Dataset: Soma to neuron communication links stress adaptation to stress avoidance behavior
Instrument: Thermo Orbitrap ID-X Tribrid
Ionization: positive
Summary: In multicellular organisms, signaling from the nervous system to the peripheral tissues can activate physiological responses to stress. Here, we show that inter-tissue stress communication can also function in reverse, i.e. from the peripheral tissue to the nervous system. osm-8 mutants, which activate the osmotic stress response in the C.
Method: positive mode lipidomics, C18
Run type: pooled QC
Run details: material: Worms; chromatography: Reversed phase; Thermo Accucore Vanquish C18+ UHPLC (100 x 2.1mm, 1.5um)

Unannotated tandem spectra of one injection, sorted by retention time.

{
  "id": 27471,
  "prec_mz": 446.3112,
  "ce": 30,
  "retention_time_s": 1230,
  "mz_values": [88.112,102.127,184.909,282.032],
  "intensity_values": [1.00,0.36,0.11,0.10]
}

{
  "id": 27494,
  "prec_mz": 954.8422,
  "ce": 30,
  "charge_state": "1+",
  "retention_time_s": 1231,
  "mz_values": [102.128,103.131,185.848,516.279],
  "intensity_values": [1.00,0.17,0.07,0.07]
}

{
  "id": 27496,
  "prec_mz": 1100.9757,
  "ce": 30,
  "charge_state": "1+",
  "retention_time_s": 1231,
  "mz_values": [131.136,212.145,310.309,591.573,600.916],
  "intensity_values": [0.34,0.38,0.44,1.00,0.38]
}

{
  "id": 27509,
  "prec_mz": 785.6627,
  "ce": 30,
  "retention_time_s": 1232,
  "mz_values": [184.073,202.934,296.098,785.662],
  "intensity_values": [0.31,0.11,0.11,1.00]
}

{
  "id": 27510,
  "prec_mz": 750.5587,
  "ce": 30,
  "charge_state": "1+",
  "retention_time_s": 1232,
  "mz_values": [88.112,89.115,93.354,703.690],
  "intensity_values": [1.00,0.07,0.04,0.04]
}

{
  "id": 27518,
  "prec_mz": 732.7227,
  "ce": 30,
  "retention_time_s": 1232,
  "mz_values": [83.086,88.112,89.060,95.085,97.100,123.117,133.086,233.250,463.081,546.375],
  "intensity_values": [0.61,0.37,1.00,0.61,0.32,0.33,0.65,0.30,0.32,0.30]
}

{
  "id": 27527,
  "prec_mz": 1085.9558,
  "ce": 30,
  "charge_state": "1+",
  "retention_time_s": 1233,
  "mz_values": [251.813,310.310,582.061,591.571,606.083],
  "intensity_values": [0.30,0.47,0.34,1.00,0.32]
}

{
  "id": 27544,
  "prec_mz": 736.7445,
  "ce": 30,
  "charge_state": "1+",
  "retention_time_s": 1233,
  "mz_values": [88.112,110.995,146.994,485.508],
  "intensity_values": [1.00,0.39,0.41,0.51]
}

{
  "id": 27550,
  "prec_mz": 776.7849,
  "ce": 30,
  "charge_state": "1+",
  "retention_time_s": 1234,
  "mz_values": [88.112,89.060,102.128,184.073,261.971,386.249],
  "intensity_values": [1.00,0.04,0.03,0.03,0.03,0.03]
}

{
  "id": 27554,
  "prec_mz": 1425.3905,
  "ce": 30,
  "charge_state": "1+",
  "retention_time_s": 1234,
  "mz_values": [149.045,221.084,222.085,225.043,239.095,240.096,281.051,282.051,285.009,299.062,300.063,341.018,355.070,356.071,357.067,359.028,360.028,429.089],
  "intensity_values": [0.81,1.00,0.23,0.69,0.56,0.16,0.57,0.19,0.24,0.86,0.20,0.41,0.75,0.28,0.19,0.62,0.20,0.23]
}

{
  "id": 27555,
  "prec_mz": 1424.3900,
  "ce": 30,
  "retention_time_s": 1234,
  "mz_values": [149.045,167.056,207.034,221.084,225.043,239.095,267.000,281.051,285.009,299.061,300.064,341.017,355.070,359.029,400.984,415.038,418.995,429.087],
  "intensity_values": [0.73,0.13,0.14,0.97,0.73,0.54,0.09,0.60,0.34,0.86,0.09,0.38,1.00,0.68,0.11,0.26,0.09,0.29]
}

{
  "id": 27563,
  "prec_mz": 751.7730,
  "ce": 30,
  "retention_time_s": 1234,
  "mz_values": [88.112,89.115,123.950,165.864,314.692,359.436],
  "intensity_values": [1.00,0.13,0.04,0.04,0.04,0.04]
}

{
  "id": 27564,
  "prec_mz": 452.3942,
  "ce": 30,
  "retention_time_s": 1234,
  "mz_values": [88.112,89.060,133.086,239.149],
  "intensity_values": [1.00,0.66,0.74,0.85]
}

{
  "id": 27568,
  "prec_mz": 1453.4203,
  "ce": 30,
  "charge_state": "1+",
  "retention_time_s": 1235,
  "mz_values": [178.192,356.708,1385.039],
  "intensity_values": [0.70,0.75,1.00]
}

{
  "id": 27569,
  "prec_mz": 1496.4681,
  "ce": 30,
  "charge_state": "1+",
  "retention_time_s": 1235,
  "mz_values": [421.143,579.477,1355.407],
  "intensity_values": [0.92,0.98,1.00]
}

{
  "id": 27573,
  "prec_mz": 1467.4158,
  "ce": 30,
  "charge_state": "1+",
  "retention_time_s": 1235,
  "mz_values": [184.893,349.889],
  "intensity_values": [0.89,1.00]
}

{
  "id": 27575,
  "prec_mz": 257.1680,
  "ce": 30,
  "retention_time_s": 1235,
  "mz_values": [53.114,80.194,100.287,159.747,175.088,190.698,257.168],
  "intensity_values": [0.12,0.12,0.14,0.13,0.13,0.12,1.00]
}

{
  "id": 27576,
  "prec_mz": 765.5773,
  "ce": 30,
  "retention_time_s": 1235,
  "mz_values": [85.977,88.112,102.128,103.131],
  "intensity_values": [0.04,0.22,1.00,0.12]
}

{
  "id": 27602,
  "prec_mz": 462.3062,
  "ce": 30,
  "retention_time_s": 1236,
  "mz_values": [50.963,88.112,102.128,309.178],
  "intensity_values": [0.12,1.00,0.61,0.14]
}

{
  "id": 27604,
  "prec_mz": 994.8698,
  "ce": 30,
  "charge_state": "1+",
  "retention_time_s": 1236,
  "mz_values": [145.558,172.051,191.528,283.105],
  "intensity_values": [1.00,0.77,0.79,0.84]
}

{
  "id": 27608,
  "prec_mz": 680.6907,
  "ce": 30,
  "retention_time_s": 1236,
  "mz_values": [83.085,88.112,97.101,138.032,520.454],
  "intensity_values": [0.62,1.00,0.67,0.67,0.65]
}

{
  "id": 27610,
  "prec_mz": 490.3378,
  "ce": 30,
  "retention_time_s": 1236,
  "mz_values": [57.953,88.112,102.128,258.037],
  "intensity_values": [0.14,1.00,0.53,0.18]
}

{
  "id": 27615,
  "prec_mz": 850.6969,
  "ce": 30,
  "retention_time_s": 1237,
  "mz_values": [89.635,93.104,159.342,175.336,292.479,563.498,850.705],
  "intensity_values": [0.13,0.13,0.11,0.13,0.13,0.17,1.00]
}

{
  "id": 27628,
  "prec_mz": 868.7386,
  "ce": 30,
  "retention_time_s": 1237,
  "mz_values": [95.086,109.101,121.102,131.086,219.091,287.238,289.244,583.466,868.748],
  "intensity_values": [0.70,0.41,0.33,0.37,0.31,0.66,0.29,0.41,1.00]
}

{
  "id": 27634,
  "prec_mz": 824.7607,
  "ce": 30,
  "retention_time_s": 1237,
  "mz_values": [93.936,95.085,110.106,262.228,524.478,526.477,563.497,564.500,578.540],
  "intensity_values": [0.64,0.82,0.58,0.54,0.71,0.94,1.00,0.93,0.63]
}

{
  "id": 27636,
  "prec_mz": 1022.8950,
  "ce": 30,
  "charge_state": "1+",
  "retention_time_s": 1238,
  "mz_values": [113.060,173.081,255.118,520.045,547.551],
  "intensity_values": [1.00,0.37,0.13,0.15,0.17]
}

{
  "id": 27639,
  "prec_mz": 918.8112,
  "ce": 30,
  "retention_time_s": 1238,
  "mz_values": [102.127,103.131,121.101,603.537,766.154],
  "intensity_values": [1.00,0.19,0.04,0.06,0.03]
}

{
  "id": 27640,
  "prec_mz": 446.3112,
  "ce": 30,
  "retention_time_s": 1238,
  "mz_values": [64.935,87.572,88.112,102.128,112.198,122.264,200.502],
  "intensity_values": [0.14,0.12,1.00,0.41,0.13,0.11,0.12]
}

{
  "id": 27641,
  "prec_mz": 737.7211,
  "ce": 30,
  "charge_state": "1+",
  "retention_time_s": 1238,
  "mz_values": [88.112,141.726,161.829,335.660],
  "intensity_values": [1.00,0.47,0.54,0.45]
}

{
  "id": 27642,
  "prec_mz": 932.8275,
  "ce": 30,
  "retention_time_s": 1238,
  "mz_values": [102.128,109.101,121.101,325.116,617.554,619.534,646.609,836.633],
  "intensity_values": [0.92,0.53,0.65,0.45,1.00,0.62,0.44,0.57]
}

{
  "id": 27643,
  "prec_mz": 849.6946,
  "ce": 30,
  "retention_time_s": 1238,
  "mz_values": [95.085,550.472,551.496,562.488,563.501,598.168,849.701],
  "intensity_values": [0.17,0.17,0.25,0.19,0.17,0.16,1.00]
}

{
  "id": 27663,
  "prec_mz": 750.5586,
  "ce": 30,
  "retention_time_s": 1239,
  "mz_values": [88.112,108.393],
  "intensity_values": [1.00,0.03]
}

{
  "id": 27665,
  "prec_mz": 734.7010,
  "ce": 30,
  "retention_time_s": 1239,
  "mz_values": [88.112,97.101,163.826,289.016,337.126,470.443,486.233,545.260,548.357],
  "intensity_values": [1.00,0.88,0.81,0.74,0.71,0.71,0.84,0.69,0.65]
}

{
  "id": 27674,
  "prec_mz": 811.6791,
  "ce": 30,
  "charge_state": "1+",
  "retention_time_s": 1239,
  "mz_values": [250.252,281.260,572.473,645.231,703.546,811.670],
  "intensity_values": [0.97,0.69,0.85,0.81,0.73,1.00]
}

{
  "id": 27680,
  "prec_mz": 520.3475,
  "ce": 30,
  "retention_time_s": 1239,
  "mz_values": [59.616,77.853,87.241,88.112,102.128,120.404,177.582,224.042,328.490],
  "intensity_values": [0.16,0.17,0.18,1.00,0.52,0.19,0.18,0.20,0.16]
}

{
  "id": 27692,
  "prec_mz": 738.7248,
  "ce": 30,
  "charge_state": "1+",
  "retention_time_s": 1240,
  "mz_values": [146.039,235.214],
  "intensity_values": [0.95,1.00]
}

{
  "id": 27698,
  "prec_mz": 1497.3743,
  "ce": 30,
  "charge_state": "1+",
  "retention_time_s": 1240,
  "mz_values": [221.084,225.043,239.094,248.791,281.052,285.009,295.103,299.062,341.018,355.071,359.031,415.037,429.090],
  "intensity_values": [1.00,0.74,0.74,0.14,0.54,0.35,0.16,0.86,0.53,0.79,0.69,0.18,0.20]
}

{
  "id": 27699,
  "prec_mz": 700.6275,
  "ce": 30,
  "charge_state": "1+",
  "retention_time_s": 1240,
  "mz_values": [92.075,116.116,143.016,323.733,351.660],
  "intensity_values": [0.22,0.23,1.00,0.23,0.23]
}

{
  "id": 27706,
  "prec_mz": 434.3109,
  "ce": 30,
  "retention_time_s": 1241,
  "mz_values": [88.112,102.128,122.424,146.325,373.697],
  "intensity_values": [1.00,0.29,0.19,0.14,0.17]
}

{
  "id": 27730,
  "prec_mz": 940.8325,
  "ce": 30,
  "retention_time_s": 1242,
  "mz_values": [840.837],
  "intensity_values": [1.00]
}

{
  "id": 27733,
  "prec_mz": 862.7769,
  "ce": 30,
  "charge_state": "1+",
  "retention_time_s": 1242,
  "mz_values": [95.085,95.860,109.101,288.332,560.706,575.494,576.502,577.505],
  "intensity_values": [0.45,0.38,0.44,0.30,0.31,0.42,1.00,0.44]
}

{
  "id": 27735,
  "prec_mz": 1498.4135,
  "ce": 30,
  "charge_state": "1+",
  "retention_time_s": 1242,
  "mz_values": [167.055,221.084,225.044,239.095,267.000,281.051,285.010,295.104,299.062,341.019,344.977,355.069,355.121,359.028,415.037,429.090,534.972,1138.654],
  "intensity_values": [0.11,1.00,0.72,0.69,0.16,0.47,0.19,0.11,0.86,0.39,0.13,0.89,0.09,0.58,0.13,0.24,0.10,0.09]
}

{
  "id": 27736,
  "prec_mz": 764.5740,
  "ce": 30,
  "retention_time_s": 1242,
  "mz_values": [88.112,102.128],
  "intensity_values": [0.04,1.00]
}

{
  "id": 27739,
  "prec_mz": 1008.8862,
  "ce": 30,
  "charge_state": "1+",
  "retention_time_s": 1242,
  "mz_values": [132.450,231.124,290.590],
  "intensity_values": [0.89,0.87,1.00]
}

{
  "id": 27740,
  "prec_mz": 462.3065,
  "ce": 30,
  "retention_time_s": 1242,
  "mz_values": [88.112,91.153,102.127,123.986,128.552],
  "intensity_values": [1.00,0.12,0.39,0.14,0.15]
}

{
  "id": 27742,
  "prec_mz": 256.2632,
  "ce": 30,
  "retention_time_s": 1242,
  "mz_values": [56.063,67.932,121.993,224.142,256.264],
  "intensity_values": [0.10,0.10,0.10,0.12,1.00]
}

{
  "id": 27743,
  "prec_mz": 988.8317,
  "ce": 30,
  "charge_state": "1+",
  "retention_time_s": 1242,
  "mz_values": [193.191,236.977,307.914,321.136,645.876],
  "intensity_values": [1.00,0.79,0.92,0.94,0.94]
}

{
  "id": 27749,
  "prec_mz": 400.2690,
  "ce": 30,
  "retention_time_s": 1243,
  "mz_values": [62.297,62.378,77.524,88.112,102.128,229.826],
  "intensity_values": [0.27,0.26,0.30,1.00,0.73,0.31]
}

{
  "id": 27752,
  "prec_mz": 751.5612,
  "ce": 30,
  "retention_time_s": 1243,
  "mz_values": [88.112,89.115,164.195,492.402,608.619],
  "intensity_values": [1.00,0.11,0.04,0.05,0.05]
}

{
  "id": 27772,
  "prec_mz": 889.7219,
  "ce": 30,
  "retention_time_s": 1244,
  "mz_values": [98.859,589.518,611.497,621.481,724.957,889.726],
  "intensity_values": [0.06,0.09,0.08,0.08,0.06,1.00]
}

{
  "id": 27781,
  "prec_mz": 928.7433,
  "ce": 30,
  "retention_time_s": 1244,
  "mz_values": [119.967,148.623,549.567,928.744],
  "intensity_values": [0.27,0.26,0.33,1.00]
}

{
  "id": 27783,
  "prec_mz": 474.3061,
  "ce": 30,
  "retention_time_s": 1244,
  "mz_values": [88.112,102.128,146.872,472.729],
  "intensity_values": [1.00,0.49,0.18,0.21]
}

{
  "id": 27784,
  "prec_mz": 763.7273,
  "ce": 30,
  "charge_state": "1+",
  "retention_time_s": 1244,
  "mz_values": [102.127,110.286,333.018,542.104],
  "intensity_values": [1.00,0.07,0.05,0.05]
}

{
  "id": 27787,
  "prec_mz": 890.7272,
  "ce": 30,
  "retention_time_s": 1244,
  "mz_values": [102.127,181.032,274.270,291.025,589.520,890.724],
  "intensity_values": [0.52,0.09,0.09,0.10,0.43,1.00]
}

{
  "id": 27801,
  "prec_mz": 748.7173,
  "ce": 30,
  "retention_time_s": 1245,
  "mz_values": [79.995,88.112,97.101,111.117,291.270,501.308],
  "intensity_values": [0.43,0.52,0.78,1.00,0.44,0.44]
}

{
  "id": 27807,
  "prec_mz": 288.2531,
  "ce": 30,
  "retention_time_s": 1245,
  "mz_values": [85.528,85.579,88.076,95.371,106.086,119.350,137.204,227.201],
  "intensity_values": [0.14,0.14,0.45,0.14,1.00,0.13,0.13,0.28]
}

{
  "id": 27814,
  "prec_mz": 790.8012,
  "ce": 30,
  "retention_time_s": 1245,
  "mz_values": [88.112,89.060,117.144,184.074,540.875,549.486],
  "intensity_values": [1.00,0.05,0.03,0.06,0.03,0.04]
}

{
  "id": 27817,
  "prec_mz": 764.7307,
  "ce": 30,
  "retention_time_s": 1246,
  "mz_values": [88.112,102.127],
  "intensity_values": [0.06,1.00]
}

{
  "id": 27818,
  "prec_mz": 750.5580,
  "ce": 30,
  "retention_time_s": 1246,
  "mz_values": [88.112,107.995,108.964,117.113,350.990,493.594],
  "intensity_values": [1.00,0.04,0.04,0.04,0.04,0.03]
}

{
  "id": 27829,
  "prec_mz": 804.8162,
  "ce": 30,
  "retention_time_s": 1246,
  "mz_values": [95.085,102.127,150.124,183.958,184.074,285.357,375.996,605.737,688.443,702.413],
  "intensity_values": [0.07,1.00,0.07,0.08,0.08,0.08,0.10,0.08,0.09,0.09]
}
